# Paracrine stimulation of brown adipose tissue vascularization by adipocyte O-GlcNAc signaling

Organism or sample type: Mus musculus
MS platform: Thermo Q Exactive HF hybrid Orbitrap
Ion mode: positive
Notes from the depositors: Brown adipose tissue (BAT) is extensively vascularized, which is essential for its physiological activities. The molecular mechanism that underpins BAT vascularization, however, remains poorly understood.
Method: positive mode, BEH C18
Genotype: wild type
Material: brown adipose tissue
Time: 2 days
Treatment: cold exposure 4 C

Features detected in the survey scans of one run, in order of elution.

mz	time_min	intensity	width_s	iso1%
131.0858	5.22	3.3e5	3	-
84.9598	5.23	3.5e6	5	-
73.0649	5.23	3.3e6	2	-
118.0864	5.23	3.1e6	5	-
132.9584	5.23	2.7e6	5	-
87.0806	5.25	2.4e6	7	-
168.0081	5.25	1.2e6	240	-
91.0391	5.26	1.6e6	5	-
134.9966	5.26	5.6e5	14	-
149.9612	5.29	1.7e6	12	-
132.9584	5.33	2.7e6	5	-
118.0864	5.34	3.1e6	5	-
109.1013	5.34	2.4e6	2	-
141.9588	5.36	4.3e6	7	-
110.1046	5.36	4.1e6	2	6
73.0649	5.36	3.6e6	5	-
132.9584	5.36	2.9e6	4	-
119.9870	5.36	5.1e5	249	-
125.9864	5.36	3.9e5	24	-
143.9592	5.37	1.9e6	9	-
149.9976	5.37	1.0e6	212	-
213.0974	5.37	4.4e5	3	-
183.0784	5.37	3.3e5	3	-
245.0471	5.38	2.1e6	3	10
229.0749	5.38	2.1e6	3	10
276.0654	5.38	1.4e6	3	10
151.1307	5.38	1.2e6	3	9
311.2192	5.38	1.0e6	2	17
244.0393	5.38	8.2e5	3	-
249.0429	5.38	4.8e5	3	-
262.0498	5.38	4.4e5	3	-
244.0502	5.38	4.2e5	3	-
107.0857	5.38	3.6e5	3	-
247.0853	5.38	3.3e5	3	-
73.0649	5.39	3.9e6	2	-
87.0806	5.39	2.6e6	12	-
196.0031	5.39	5.1e5	213	-
141.9588	5.40	4.3e6	2	-
229.1411	5.40	3.4e6	4	-
118.0864	5.40	2.8e6	2	-
91.0391	5.40	1.6e6	11	-
141.9588	5.43	4.0e6	3	-
118.0864	5.43	3.0e6	3	-
132.9584	5.43	2.8e6	2	-
155.1068	5.43	3.2e5	4	-
84.9598	5.44	3.8e6	8	-
73.0649	5.44	3.4e6	2	-
229.1411	5.45	4.4e6	3	-
252.2170	5.45	5.5e5	16	-
184.1335	5.46	4.6e5	4	-
229.1411	5.49	4.8e6	4	-
207.1593	5.49	2.2e6	11	12
134.9966	5.49	6.0e5	7	-
186.1491	5.51	1.9e6	4	10
240.1571	5.51	4.3e5	4	12
141.9588	5.52	4.1e6	4	-
73.0649	5.52	3.7e6	7	-
118.0864	5.52	3.0e6	4	-
132.9584	5.52	2.8e6	5	-
87.0806	5.52	2.4e6	4	-
143.9592	5.52	1.8e6	5	-
91.0391	5.52	1.6e6	4	-
208.1310	5.52	6.9e5	4	10
84.9598	5.52	3.7e6	6	-
121.0649	5.52	5.1e5	5	-
119.0493	5.52	4.1e5	4	-
141.9588	5.54	4.0e6	5	-
224.1283	5.54	3.3e5	14	-
149.9612	5.55	1.5e6	66	-
125.0963	5.55	4.3e5	4	-
125.9864	5.55	4.0e5	5	-
132.9584	5.57	2.7e6	5	-
185.1151	5.57	8.4e5	8	8
163.1331	5.57	5.3e5	6	10
188.1648	5.59	1.1e6	3	10
210.1467	5.59	5.0e5	3	-
220.1368	5.62	3.4e6	3	11
103.0755	5.62	1.5e6	42	-
203.1103	5.62	1.1e6	3	11
197.1151	5.62	7.0e5	4	12
84.9598	5.65	4.1e6	2	-
243.0877	5.66	4.3e6	3	12
141.9588	5.66	4.0e6	6	-
132.9584	5.66	2.8e6	6	-
265.0696	5.66	1.3e6	3	13
262.2377	5.66	7.3e5	3	15
125.9864	5.67	4.2e5	9	-
73.0649	5.68	3.6e6	5	-
171.1494	5.68	1.2e6	5	10
488.7649	5.68	6.0e5	4	-
87.0806	5.69	2.4e6	12	-
134.9966	5.69	6.7e5	15	-
488.5141	5.69	6.0e5	4	67
182.0238	5.69	3.2e5	185	-
118.0864	5.70	3.0e6	24	-
181.0713	5.70	1.3e6	11	5
189.0376	5.70	1.0e6	11	4
164.0602	5.70	4.5e5	11	-
163.0607	5.71	4.4e6	11	5
84.9598	5.71	4.1e6	5	-
